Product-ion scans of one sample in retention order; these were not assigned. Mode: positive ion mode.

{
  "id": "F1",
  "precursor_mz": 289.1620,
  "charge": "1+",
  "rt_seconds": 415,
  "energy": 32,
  "moz": [289.163,242.928,256.141,178.988],
  "i": [100,1,1,1]
}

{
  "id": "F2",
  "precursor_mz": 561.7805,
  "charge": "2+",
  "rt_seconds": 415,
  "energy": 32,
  "moz": [561.782,110.072,212.140,136.075,86.097,84.045,156.077,883.430,240.135,186.124,669.335,129.102,147.077,214.120,784.357,113.071,532.271,84.081,102.055,543.286,215.121,187.132],
  "i": [100,80,62,52,45,43,42,38,36,30,28,25,24,23,23,23,21,20,20,20,16,16]
}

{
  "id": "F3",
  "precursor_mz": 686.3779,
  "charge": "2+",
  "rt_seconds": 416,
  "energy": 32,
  "moz": [185.165,129.102,460.251,101.071,213.160,226.119,147.077,275.171,1031.536,389.215,559.320,571.299,231.097,243.143,580.301,686.374,341.219,130.050,259.093,801.447,360.140,677.372],
  "i": [100,82,66,66,52,46,44,40,38,32,32,30,28,28,26,25,24,24,22,20,20,19]
}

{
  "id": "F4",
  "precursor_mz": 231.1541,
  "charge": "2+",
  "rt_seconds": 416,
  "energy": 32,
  "moz": [199.147,217.033,214.170,199.649,391.294,183.912,72.081,84.081,164.108,150.110,203.018,199.024,84.960,170.915,198.985,188.924,144.998,81.070,148.113,208.150,171.014,99.082],
  "i": [100,33,28,25,23,21,20,20,20,17,14,14,14,13,13,12,12,12,11,11,10,7]
}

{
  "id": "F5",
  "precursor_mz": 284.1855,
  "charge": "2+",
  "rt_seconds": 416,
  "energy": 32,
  "moz": [284.185,85.028,225.112,95.086,123.081,60.081,72.081,255.110,141.091,81.070,144.102,191.581,110.071,269.949,302.062,286.010,60.045,54.291,138.243,71.049],
  "i": [100,82,20,13,11,7,4,4,3,3,3,2,2,2,1,1,1,1,1,1]
}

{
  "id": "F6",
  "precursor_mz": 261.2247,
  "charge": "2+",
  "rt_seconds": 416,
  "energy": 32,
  "moz": [252.710,202.668,112.112,261.225,211.181,84.080,202.160,58.065,203.107,85.028,243.137,252.209,253.216,83.086,143.085,174.139,203.170,293.219,183.115,129.103,81.688,87.913],
  "i": [100,96,68,63,54,49,37,33,30,26,25,24,24,22,22,20,20,20,19,17,16,15]
}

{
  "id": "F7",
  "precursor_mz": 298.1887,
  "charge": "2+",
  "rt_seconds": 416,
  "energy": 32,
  "moz": [300.062,72.081,498.187,226.595,282.051,284.030,369.148,301.059,281.052,351.134,218.651,81.070,99.080,55.054,227.658,283.040,87.055,163.062,167.563,212.597,266.021,249.597],
  "i": [100,98,40,39,21,17,17,16,14,14,12,12,11,9,8,8,8,7,6,6,6,6]
}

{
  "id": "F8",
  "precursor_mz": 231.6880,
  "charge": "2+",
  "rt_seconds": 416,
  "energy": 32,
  "moz": [199.146,183.912,217.036,85.029,214.169,217.955,84.081,72.081,143.070,391.295,199.943,164.108,199.649,199.024,201.923,198.985,150.109,173.080,223.174,213.957,214.671,84.960],
  "i": [100,93,57,53,50,49,42,39,34,31,30,25,23,22,20,20,19,19,19,19,19,18]
}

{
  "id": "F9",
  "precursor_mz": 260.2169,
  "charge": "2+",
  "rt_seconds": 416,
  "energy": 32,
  "moz": [85.028,201.658,213.961,183.915,112.113,203.939,201.114,185.929,231.970,227.938,168.925,251.705,210.174,84.081,213.921,58.065,302.800,219.870,252.206,202.161,99.080,60.081],
  "i": [100,34,30,25,25,24,23,22,21,21,20,18,17,14,12,11,8,8,7,7,7,6]
}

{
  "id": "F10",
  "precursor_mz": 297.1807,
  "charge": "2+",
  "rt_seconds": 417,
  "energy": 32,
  "moz": [299.062,281.051,283.031,265.020,300.064,266.999,73.047,225.043,285.047,284.030,91.058,81.070,282.053,279.164],
  "i": [100,22,18,7,7,3,3,2,2,2,1,1,1,1]
}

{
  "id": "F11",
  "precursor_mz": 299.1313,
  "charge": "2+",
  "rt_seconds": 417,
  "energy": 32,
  "moz": [299.131,72.081,498.187,226.595,369.144,351.134,499.187,55.055,281.051,301.057,227.093,249.597,176.569,480.172,84.045,152.997,167.563,154.057,436.185,212.597,306.112,163.062],
  "i": [100,65,23,20,11,8,5,5,5,5,4,4,4,4,3,3,3,3,3,3,3,2]
}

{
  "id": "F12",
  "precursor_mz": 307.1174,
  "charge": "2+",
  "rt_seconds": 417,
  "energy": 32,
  "moz": [72.081,367.107,307.116,234.581,84.045,118.087,496.152,102.055,339.111,171.049,385.117,284.115,255.112,248.576,258.055,55.054,220.583,322.084,368.103,341.095,275.111,235.081],
  "i": [100,29,26,25,20,18,17,16,15,14,13,10,10,8,8,7,7,7,6,6,6,6]
}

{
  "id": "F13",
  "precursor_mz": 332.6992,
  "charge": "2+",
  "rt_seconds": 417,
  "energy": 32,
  "moz": [72.081,309.696,110.072,547.312,444.294,213.097,310.199,312.170,314.690,323.698,426.276,300.692,332.703,315.192,187.110,55.055,306.186,548.317,156.592,182.590,218.867,445.291],
  "i": [100,47,42,29,22,18,16,14,13,11,11,9,9,8,8,8,7,7,7,6,6,6]
}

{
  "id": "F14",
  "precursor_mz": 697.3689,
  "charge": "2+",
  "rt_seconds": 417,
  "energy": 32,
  "moz": [697.368,110.071,129.102,185.165,101.071,223.109,136.075,147.076,685.588,1053.515,688.853,130.050,685.841,677.345,213.159,120.080,845.096,686.094,688.356,251.104,548.309,692.357],
  "i": [100,19,14,12,10,9,9,8,7,7,7,6,6,5,4,4,4,4,4,3,3,3]
}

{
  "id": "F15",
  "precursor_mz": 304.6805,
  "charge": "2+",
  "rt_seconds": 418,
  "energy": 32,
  "moz": [84.044,479.313,287.162,130.050,218.867,85.028,264.157,295.666,220.884,255.152,202.873,461.299,304.678,434.293,480.315,287.664,84.080,72.081,264.661,241.155,56.050,259.139],
  "i": [100,63,50,42,36,32,27,26,24,23,20,18,16,14,13,13,12,11,11,11,9,8]
}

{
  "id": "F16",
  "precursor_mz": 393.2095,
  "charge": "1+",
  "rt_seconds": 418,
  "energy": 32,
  "moz": [393.209,300.111],
  "i": [100,1]
}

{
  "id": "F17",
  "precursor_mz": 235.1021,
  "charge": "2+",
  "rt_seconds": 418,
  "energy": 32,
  "moz": [189.046,220.988,84.960,207.056,302.768,71.392,81.761,50.586,57.071],
  "i": [100,82,58,53,52,41,39,38,38]
}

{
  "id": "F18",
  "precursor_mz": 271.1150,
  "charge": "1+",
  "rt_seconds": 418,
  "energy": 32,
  "moz": [271.113,256.908,200.918,197.078,239.075,50.024],
  "i": [100,57,42,38,17,16]
}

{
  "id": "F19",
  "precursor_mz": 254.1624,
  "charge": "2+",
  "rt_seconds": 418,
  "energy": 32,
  "moz": [81.070,114.103,99.080,288.196,236.154,347.243,240.935,468.709,72.081,311.896],
  "i": [100,95,76,49,36,32,27,19,17,17]
}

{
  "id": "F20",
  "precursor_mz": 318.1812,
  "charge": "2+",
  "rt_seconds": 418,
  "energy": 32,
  "moz": [205.097,188.071,86.096,318.178,141.102,146.059,267.105,249.096,110.071,159.090,72.081,291.665,272.174,156.076,205.142,221.102,292.159,84.044,300.672,85.028,130.066,220.884],
  "i": [100,98,87,51,8,7,5,5,5,4,3,3,3,3,3,3,3,3,2,2,2,2]
}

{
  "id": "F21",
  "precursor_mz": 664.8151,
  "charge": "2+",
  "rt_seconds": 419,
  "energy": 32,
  "moz": [110.071,213.098,186.124,462.296,563.785,1116.537,147.077,130.048,159.092,627.302,889.970,890.469,1017.470,214.122,169.098,129.102,564.289,141.102,1088.521,127.086,659.010,613.310],
  "i": [100,50,30,18,15,15,14,12,11,10,10,9,9,9,8,8,8,7,7,7,7,6]
}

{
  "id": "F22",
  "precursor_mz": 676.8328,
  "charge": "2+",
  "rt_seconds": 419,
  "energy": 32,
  "moz": [676.831,564.775,110.071,438.248,798.369,565.276,235.119,157.097,798.707,204.134,129.102,341.191,201.124,136.075,185.091,1031.490,420.236,195.086,101.071,555.768,197.128,800.395],
  "i": [100,66,54,35,31,30,21,20,19,18,16,15,13,13,13,11,10,10,10,10,9,9]
}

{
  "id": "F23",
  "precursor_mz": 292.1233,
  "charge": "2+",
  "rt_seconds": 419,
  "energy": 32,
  "moz": [292.122,72.081,197.592,261.889,184.585,484.167,206.598,277.919,440.177,233.583,393.752,219.870,466.184,194.091,177.457],
  "i": [100,57,35,16,15,15,14,11,8,7,7,7,6,6,5]
}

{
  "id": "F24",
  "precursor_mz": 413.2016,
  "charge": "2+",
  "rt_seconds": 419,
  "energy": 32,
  "moz": [203.102,74.060,595.307,84.044,231.098,133.061,72.081,140.071,155.044,185.092,168.065,301.140,578.281,102.055,724.349,87.055,435.257,596.315,254.113,466.263,306.218,86.096],
  "i": [100,89,74,45,45,42,39,37,35,26,24,23,20,19,16,14,14,14,14,14,13,13]
}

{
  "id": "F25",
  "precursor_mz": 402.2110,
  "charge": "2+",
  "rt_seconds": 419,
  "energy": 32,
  "moz": [133.061,72.081,231.098,203.102,360.139,87.055,473.222,232.129,572.287,215.102,86.096,243.134,215.142,74.024,213.088,259.094,116.035,88.040,74.060,140.072,102.055,84.045],
  "i": [100,52,32,24,23,17,14,8,6,6,5,5,5,5,5,5,5,5,4,4,4,4]
}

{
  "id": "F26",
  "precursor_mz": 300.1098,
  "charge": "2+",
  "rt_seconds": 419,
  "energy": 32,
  "moz": [141.091,211.133,72.081,302.060,167.107,282.052,125.096,87.044,249.099,267.107,221.104,86.096,205.578,499.178,141.115,285.865,110.071,71.049,156.076,227.094,134.118,284.044],
  "i": [100,91,41,19,18,14,14,12,12,10,9,9,8,8,7,6,6,5,5,5,5,4]
}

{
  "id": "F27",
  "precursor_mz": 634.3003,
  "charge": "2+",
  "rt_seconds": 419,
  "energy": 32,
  "moz": [612.305,110.072,612.802,212.139,599.311,240.136,984.469,129.103,113.071,616.323,201.123,617.316,603.293,559.776,130.050,442.261,985.463,101.071,460.280,147.076,885.394,611.273],
  "i": [100,81,50,32,30,23,21,17,15,14,13,13,12,10,10,10,10,10,9,9,9,9]
}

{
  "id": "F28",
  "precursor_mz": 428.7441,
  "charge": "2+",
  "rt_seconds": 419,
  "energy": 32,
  "moz": [110.071,419.738,420.659,84.081,201.125,74.060,72.081,186.125,84.045,411.226,341.130,86.096,384.662,362.651,349.150,158.069,102.056,203.106,407.159,402.221,327.135,108.914],
  "i": [100,97,97,96,91,87,80,74,72,66,60,59,53,49,47,41,39,37,36,36,35,33]
}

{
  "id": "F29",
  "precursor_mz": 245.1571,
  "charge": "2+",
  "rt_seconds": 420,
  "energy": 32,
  "moz": [120.081,183.912,70.065,113.034,217.954,218.868,220.884,213.959,201.921,231.970,199.944,164.900,217.131,84.960,185.134,212.947,231.042,154.074,213.108,104.107,415.944,139.463],
  "i": [100,90,65,41,36,34,31,31,23,23,22,18,17,16,16,16,15,14,13,11,11,10]
}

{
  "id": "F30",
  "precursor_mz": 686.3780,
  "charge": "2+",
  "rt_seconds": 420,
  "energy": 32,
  "moz": [110.072,129.102,908.468,242.150,136.076,101.071,102.055,201.124,231.099,185.166,131.117,360.139,908.972,226.121,130.050,147.075,680.680,223.109,680.372,274.091,909.468,129.067],
  "i": [100,49,47,32,31,27,22,21,21,20,19,19,19,19,18,18,17,17,16,14,14,14]
}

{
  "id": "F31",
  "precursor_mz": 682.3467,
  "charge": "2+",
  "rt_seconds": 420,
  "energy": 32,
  "moz": [666.322,129.102,244.093,673.342,136.076,373.135,469.196,765.388,227.066,226.081,243.143,356.110,673.838,486.221,682.353,355.124,147.077,503.253,226.121,468.209,181.061,102.055],
  "i": [100,100,84,80,77,77,71,69,62,59,57,53,51,49,48,47,44,43,43,42,42,42]
}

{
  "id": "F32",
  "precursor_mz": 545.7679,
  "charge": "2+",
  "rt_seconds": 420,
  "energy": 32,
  "moz": [120.081,398.707,614.265,824.402,267.134,399.208,796.408,500.224,249.123,825.403,412.704,390.195,87.055,472.238,404.192,356.163,597.240,536.762,615.265,586.269,347.649,121.085],
  "i": [100,42,37,32,29,13,12,12,11,11,10,10,9,9,9,8,8,8,8,7,6,6]
}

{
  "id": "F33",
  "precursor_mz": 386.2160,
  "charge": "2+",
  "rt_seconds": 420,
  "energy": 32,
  "moz": [72.081,129.102,90.055,583.307,84.081,86.097,240.135,565.292,102.055,140.071,470.224,55.054,84.044,189.124,258.149,682.368,185.092,584.307,183.150,327.702,197.166,74.060],
  "i": [100,81,50,32,24,22,17,13,13,10,10,8,7,6,6,6,5,5,5,4,4,4]
}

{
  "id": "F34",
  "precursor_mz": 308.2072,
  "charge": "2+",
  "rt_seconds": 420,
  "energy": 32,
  "moz": [86.096,215.139,147.113,502.323,243.133,130.087,260.197,129.102,373.282,84.081,308.208,69.070,503.322,199.180,197.128,484.314,87.100,216.144,102.056,242.187,267.110,374.286],
  "i": [100,25,23,16,15,13,12,12,10,7,7,6,4,4,4,4,4,3,2,2,2,2]
}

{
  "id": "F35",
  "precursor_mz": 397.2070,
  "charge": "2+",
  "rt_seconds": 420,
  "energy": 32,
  "moz": [397.203,129.102,84.081,583.306,240.134,771.439,565.295,102.055,772.427,258.146,682.372,470.231,302.784,183.147,84.044,72.081,444.263,86.097,243.444,98.295,113.059,84.161],
  "i": [100,88,30,21,20,17,11,9,6,6,5,5,5,4,4,4,4,4,3,3,3,3]
}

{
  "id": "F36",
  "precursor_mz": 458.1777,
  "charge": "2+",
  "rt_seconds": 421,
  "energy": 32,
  "moz": [201.123,110.071,86.096,687.238,253.093,156.102,368.120,483.148,141.102,229.119,688.244,202.126,88.040,183.113,340.125,350.112,271.102,156.076,188.070,572.205,225.098,669.219],
  "i": [100,33,23,19,13,13,10,10,8,7,6,6,5,5,4,3,3,3,2,2,2,2]
}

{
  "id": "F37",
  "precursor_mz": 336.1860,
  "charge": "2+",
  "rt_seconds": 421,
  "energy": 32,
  "moz": [136.076,156.077,110.071,319.140,444.287,318.174,309.169,472.285,304.178,119.049,301.128,490.291,462.293,137.078,313.182,318.675,201.125,159.117,299.197,309.672,426.278,91.054],
  "i": [100,43,36,18,17,14,12,11,9,8,8,8,7,7,7,6,6,5,5,5,4,4]
}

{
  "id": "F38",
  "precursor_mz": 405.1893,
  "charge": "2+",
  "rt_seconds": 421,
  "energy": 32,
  "moz": [405.192,369.671,72.081,347.659,383.178,70.066,396.190,84.044,84.082,216.780,102.056,457.785,121.824,68.258,228.057,78.288,80.736],
  "i": [100,22,17,14,12,9,6,5,4,4,4,4,4,4,4,3,3]
}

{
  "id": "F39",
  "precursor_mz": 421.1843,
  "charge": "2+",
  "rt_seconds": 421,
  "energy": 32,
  "moz": [421.186,412.675,390.665,84.045,354.667,399.184,203.101,70.066,74.060,84.081,77.757,64.765,146.176],
  "i": [100,30,21,20,19,19,13,12,12,12,10,10,10]
}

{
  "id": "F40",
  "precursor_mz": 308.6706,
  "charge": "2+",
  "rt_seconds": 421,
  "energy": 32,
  "moz": [86.096,215.139,147.113,502.325,129.103,243.133,130.087,260.197,373.281,84.081,69.070,87.100,199.181,484.311,503.327,218.868,102.055,197.129,216.142,262.894,129.067,244.138],
  "i": [100,23,23,15,15,14,12,10,10,8,5,5,4,4,4,4,3,3,3,3,2,2]
}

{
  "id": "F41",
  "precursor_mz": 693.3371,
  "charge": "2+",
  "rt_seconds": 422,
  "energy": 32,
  "moz": [693.334,110.072,684.833,684.336,129.102,101.071,685.322,688.325,201.123,120.081,147.077,274.093,900.453,126.055,787.367,130.050,373.134,138.055,136.076,227.067,102.055,292.096],
  "i": [100,32,31,19,16,12,11,8,8,8,8,8,7,6,6,6,5,5,5,5,5,4]
}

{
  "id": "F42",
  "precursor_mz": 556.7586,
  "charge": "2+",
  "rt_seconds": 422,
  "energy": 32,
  "moz": [556.759,506.236,120.081,548.246,525.759,366.102,506.736,619.224,87.055,483.228,548.745,409.698,497.723,526.258,432.699,294.115,547.750,747.414,497.225,500.230,534.750,499.250],
  "i": [100,9,7,7,5,4,4,3,3,3,3,2,2,2,2,2,2,2,1,1,1,1]
}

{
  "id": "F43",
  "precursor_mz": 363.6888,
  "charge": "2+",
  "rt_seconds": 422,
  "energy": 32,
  "moz": [136.076,195.087,110.072,315.197,345.678,84.081,167.093,376.161,297.184,234.148,178.061,182.082,319.239,165.054,122.072,354.683,319.143,346.187,336.677,509.271,424.260,355.185],
  "i": [100,98,77,49,47,45,45,42,42,39,35,34,32,31,29,23,20,18,18,18,16,15]
}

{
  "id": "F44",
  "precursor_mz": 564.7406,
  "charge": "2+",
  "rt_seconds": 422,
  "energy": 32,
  "moz": [564.741,546.301,542.728,411.166,555.737,533.726,556.233,110.072,534.220,489.281,543.230,568.208,514.217,443.274,528.289,525.212,254.124,547.313,195.081,411.668,156.077,86.096],
  "i": [100,37,20,16,15,15,14,12,12,12,11,10,10,8,7,7,7,7,7,6,6,5]
}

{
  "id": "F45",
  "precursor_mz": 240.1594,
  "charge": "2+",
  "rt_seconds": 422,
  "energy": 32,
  "moz": [81.070,99.081,363.229,84.081,234.150,319.240,226.049,173.113,86.097,181.915,242.041,227.023,346.197,302.757,345.215,229.003,364.238,79.055,52.392],
  "i": [100,58,40,37,26,23,16,12,11,9,7,7,6,6,6,6,6,6,4]
}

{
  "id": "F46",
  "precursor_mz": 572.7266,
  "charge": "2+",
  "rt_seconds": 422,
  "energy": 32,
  "moz": [499.201,572.729,550.715,499.702,425.667,563.722,110.072,517.248,513.198,120.081,84.045,551.214,564.221,426.163,541.716,183.150,254.124,550.214,542.206,86.097,404.648,500.211],
  "i": [100,86,62,52,45,37,29,28,27,26,25,25,23,23,22,21,21,19,17,16,16,16]
}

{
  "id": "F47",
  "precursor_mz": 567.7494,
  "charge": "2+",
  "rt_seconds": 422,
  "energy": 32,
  "moz": [567.749,558.741,559.242,536.728,268.101,535.729,537.223,545.732,550.223,110.071,536.229,528.213,517.244,549.721,120.081,251.073,527.719,86.096,84.044,546.232,366.103,508.218],
  "i": [100,60,34,32,24,16,15,15,12,11,10,9,9,9,7,7,7,6,6,6,6,5]
}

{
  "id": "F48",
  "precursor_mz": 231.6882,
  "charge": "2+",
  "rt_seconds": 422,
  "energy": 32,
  "moz": [223.175,214.171,81.070,84.081,223.677,200.152,85.028,183.911,405.312,58.065,231.689,143.071,99.081,234.147,200.657,214.672,86.097,112.112,174.124,157.120,363.226,334.239],
  "i": [100,40,28,24,22,21,21,15,12,12,11,11,11,10,9,9,8,7,7,7,7,7]
}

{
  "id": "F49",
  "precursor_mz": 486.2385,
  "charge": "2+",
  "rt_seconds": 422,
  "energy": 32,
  "moz": [70.065,120.081,110.071,201.124,86.097,614.267,398.709,156.077,129.102,87.055,571.995,571.669,472.240,500.224,84.081,183.149,88.039,390.196,399.206,472.741,572.323,84.045],
  "i": [100,84,37,36,32,26,24,17,16,15,15,14,13,13,12,11,11,9,8,8,8,8]
}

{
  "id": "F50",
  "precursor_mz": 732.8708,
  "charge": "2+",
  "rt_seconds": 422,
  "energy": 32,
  "moz": [119.082,230.114,129.102,666.321,136.076,245.077,345.140,243.145,195.077,358.161,147.076,226.119,765.389,503.254,389.211,244.092,261.120,878.474,474.183,732.871,130.050,227.066],
  "i": [100,94,76,66,59,54,44,41,41,40,40,39,38,36,36,35,28,28,28,25,25,22]
}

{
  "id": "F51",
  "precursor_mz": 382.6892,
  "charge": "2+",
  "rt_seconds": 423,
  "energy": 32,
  "moz": [120.081,70.065,87.055,74.060,183.149,254.125,88.039,120.065,70.029,308.044,102.055,425.664,98.024,356.801,396.155,362.475,347.468,351.127,493.690,131.050,121.084,355.799],
  "i": [100,71,65,36,32,25,23,23,18,17,13,13,12,12,12,12,10,10,10,10,9,9]
}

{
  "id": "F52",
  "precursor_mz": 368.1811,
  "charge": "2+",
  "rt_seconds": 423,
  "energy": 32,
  "moz": [110.072,87.055,727.822,239.908,89.299,160.356,86.097,68.656,98.907],
  "i": [100,82,79,78,72,67,61,61,56]
}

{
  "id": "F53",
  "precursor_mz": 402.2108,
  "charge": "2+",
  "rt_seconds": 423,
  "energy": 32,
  "moz": [110.071,86.097,136.087,378.178,164.081,84.081,215.765,87.056,130.068,346.818,386.661,88.039,746.056,536.243,391.203,122.026,144.601,111.790,196.730,94.348],
  "i": [100,87,60,60,42,32,29,29,24,22,21,21,21,20,20,20,18,18,17,16]
}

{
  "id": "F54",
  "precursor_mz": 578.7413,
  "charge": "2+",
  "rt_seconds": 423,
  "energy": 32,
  "moz": [110.072,136.076,86.096,84.045,578.741,237.125,268.100,120.081,129.103,569.738,84.081,182.082,111.075,209.141,101.072,570.243,682.312,573.780,574.228,201.124,238.128,164.116],
  "i": [100,41,33,30,26,25,21,20,17,15,14,12,11,10,10,10,10,8,8,7,7,7]
}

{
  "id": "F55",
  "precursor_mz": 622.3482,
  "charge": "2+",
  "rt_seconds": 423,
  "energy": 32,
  "moz": [185.165,86.096,213.160,101.071,332.193,129.102,903.479,507.268,1031.537,516.273,261.156,231.097,431.262,147.113,341.221,507.766,259.092,613.343,102.055,622.345,360.140,904.479],
  "i": [100,74,47,47,44,40,35,34,26,24,23,21,21,18,16,16,15,14,14,14,14,13]
}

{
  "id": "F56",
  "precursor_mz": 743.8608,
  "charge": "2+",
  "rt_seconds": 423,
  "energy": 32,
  "moz": [743.865,119.082,230.114,735.349,1257.607,900.456,787.372,688.302,195.077,345.140,244.092,1013.549,670.831,110.072,129.102,283.100,130.050,642.357,671.325,227.066,1258.595,1142.583],
  "i": [100,14,8,6,6,5,5,4,4,4,4,3,3,3,3,3,3,3,3,2,2,2]
}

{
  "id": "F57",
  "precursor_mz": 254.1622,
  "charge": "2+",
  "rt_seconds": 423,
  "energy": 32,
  "moz": [114.103,81.070,99.080,288.199,347.244,120.081,129.103,236.151,215.722,72.081,245.153,343.969,196.121],
  "i": [100,93,56,48,32,22,17,15,12,11,10,10,9]
}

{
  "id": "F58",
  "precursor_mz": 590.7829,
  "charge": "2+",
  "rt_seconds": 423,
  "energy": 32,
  "moz": [568.788,110.071,212.140,569.290,897.443,240.135,156.077,86.097,798.373,84.045,129.102,113.071,136.076,84.081,669.333,898.446,102.055,141.066,201.124,101.071,195.113,760.386],
  "i": [100,76,63,48,47,44,41,35,27,26,22,21,18,18,18,14,14,11,11,11,10,9]
}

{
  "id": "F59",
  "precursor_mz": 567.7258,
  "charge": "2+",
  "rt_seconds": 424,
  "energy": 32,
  "moz": [558.743,559.243,536.728,86.097,110.072,268.100,545.729,84.044,537.229,535.734,185.166,223.111,550.216,84.081,536.224,129.103,102.055,136.075,549.720,517.245,528.210,120.081],
  "i": [100,53,53,44,36,34,26,25,25,22,22,21,19,19,18,17,15,15,14,14,13,13]
}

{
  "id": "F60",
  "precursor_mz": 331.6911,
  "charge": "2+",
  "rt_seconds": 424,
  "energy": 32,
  "moz": [120.081,129.103,350.229,70.065,72.081,302.777,147.112,474.293,213.098,98.984,313.676,623.089,237.137,312.163,113.157,84.080,78.600,52.597],
  "i": [100,43,30,27,19,18,17,16,15,14,13,13,13,11,10,9,8,8]
}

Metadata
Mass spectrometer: Thermo Q Exactive HF-X Orbitrap
Run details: run type: pooled QC; material: Seminal plasma; chromatography: Reversed phase; Acquity UPLC HSS T3 C18 (100 x 2.1mm, 1.8um)
Title: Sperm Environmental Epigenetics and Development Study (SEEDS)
